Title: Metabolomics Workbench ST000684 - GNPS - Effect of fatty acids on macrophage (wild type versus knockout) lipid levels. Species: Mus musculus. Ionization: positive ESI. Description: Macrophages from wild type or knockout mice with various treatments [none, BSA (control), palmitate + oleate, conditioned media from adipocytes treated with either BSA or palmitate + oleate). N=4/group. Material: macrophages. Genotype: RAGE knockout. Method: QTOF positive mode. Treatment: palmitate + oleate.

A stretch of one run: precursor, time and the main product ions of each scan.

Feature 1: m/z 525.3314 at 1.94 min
mz:266.2924 ab:2
mz:309.2919 ab:3
mz:328.3114 ab:3
mz:339.2911 ab:3
mz:340.2973 ab:3
mz:421.3764 ab:3
mz:424.2481 ab:2
mz:438.2938 ab:7
mz:465.1780 ab:8
mz:525.3358 ab:100

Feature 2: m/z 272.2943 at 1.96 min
mz:86.0630 ab:2
mz:100.0757 ab:5
mz:254.2463 ab:100
mz:254.2821 ab:46
mz:255.2329 ab:7
mz:272.2954 ab:30

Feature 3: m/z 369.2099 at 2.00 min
mz:309.2782 ab:16
mz:310.2829 ab:100
mz:369.2107 ab:77

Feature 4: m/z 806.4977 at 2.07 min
mz:415.1850 ab:7
mz:426.2576 ab:10
mz:428.2803 ab:9
mz:476.2473 ab:21
mz:721.4580 ab:8
mz:745.4546 ab:13
mz:746.4742 ab:13
mz:788.4554 ab:6
mz:788.5457 ab:7
mz:806.5059 ab:100

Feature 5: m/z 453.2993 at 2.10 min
mz:239.1470 ab:3
mz:319.1947 ab:27
mz:327.2505 ab:4
mz:393.2296 ab:6
mz:395.3939 ab:7
mz:395.4167 ab:2
mz:409.2119 ab:3
mz:418.3456 ab:2
mz:436.3664 ab:5
mz:453.2986 ab:100

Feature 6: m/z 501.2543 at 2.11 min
mz:59.0629 ab:2
mz:367.1952 ab:100
mz:441.2328 ab:28
mz:501.2564 ab:74

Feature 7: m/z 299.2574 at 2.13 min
mz:114.0526 ab:15
mz:130.9379 ab:78
mz:152.0307 ab:15
mz:156.1026 ab:15
mz:187.0007 ab:100
mz:198.1127 ab:16
mz:243.0602 ab:36
mz:267.2336 ab:18
mz:281.0645 ab:16
mz:282.2722 ab:19

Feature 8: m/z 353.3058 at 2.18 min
mz:59.0610 ab:4
mz:84.0825 ab:3
mz:109.0994 ab:3
mz:295.1959 ab:100
mz:308.2838 ab:7
mz:321.2881 ab:6
mz:335.2497 ab:6
mz:335.2675 ab:5
mz:335.2920 ab:15
mz:335.3160 ab:4

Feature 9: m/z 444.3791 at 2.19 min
mz:59.0635 ab:30
mz:315.2667 ab:9
mz:334.1723 ab:10
mz:343.1466 ab:16
mz:373.3157 ab:11
mz:391.3540 ab:11
mz:409.3489 ab:14
mz:426.2913 ab:9
mz:427.2812 ab:10
mz:444.3741 ab:100

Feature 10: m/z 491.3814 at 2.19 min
mz:59.0634 ab:10
mz:311.2463 ab:100
mz:319.1939 ab:17
mz:371.2182 ab:9
mz:371.2760 ab:53
mz:431.1442 ab:14
mz:431.2573 ab:9
mz:456.3487 ab:17
mz:459.3682 ab:10
mz:473.3766 ab:10

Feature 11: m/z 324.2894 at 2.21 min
mz:149.0207 ab:100
mz:191.1765 ab:28
mz:205.0897 ab:56
mz:223.1121 ab:25
mz:279.0894 ab:28
mz:279.1598 ab:88
mz:282.1773 ab:19
mz:288.1615 ab:23
mz:306.2079 ab:27
mz:307.2548 ab:47

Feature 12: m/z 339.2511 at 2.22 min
mz:59.0617 ab:4
mz:277.2039 ab:3
mz:279.0379 ab:5
mz:279.2252 ab:11
mz:279.2663 ab:1
mz:280.2568 ab:2
mz:307.2078 ab:1
mz:307.2586 ab:5
mz:321.2883 ab:11
mz:339.2502 ab:100
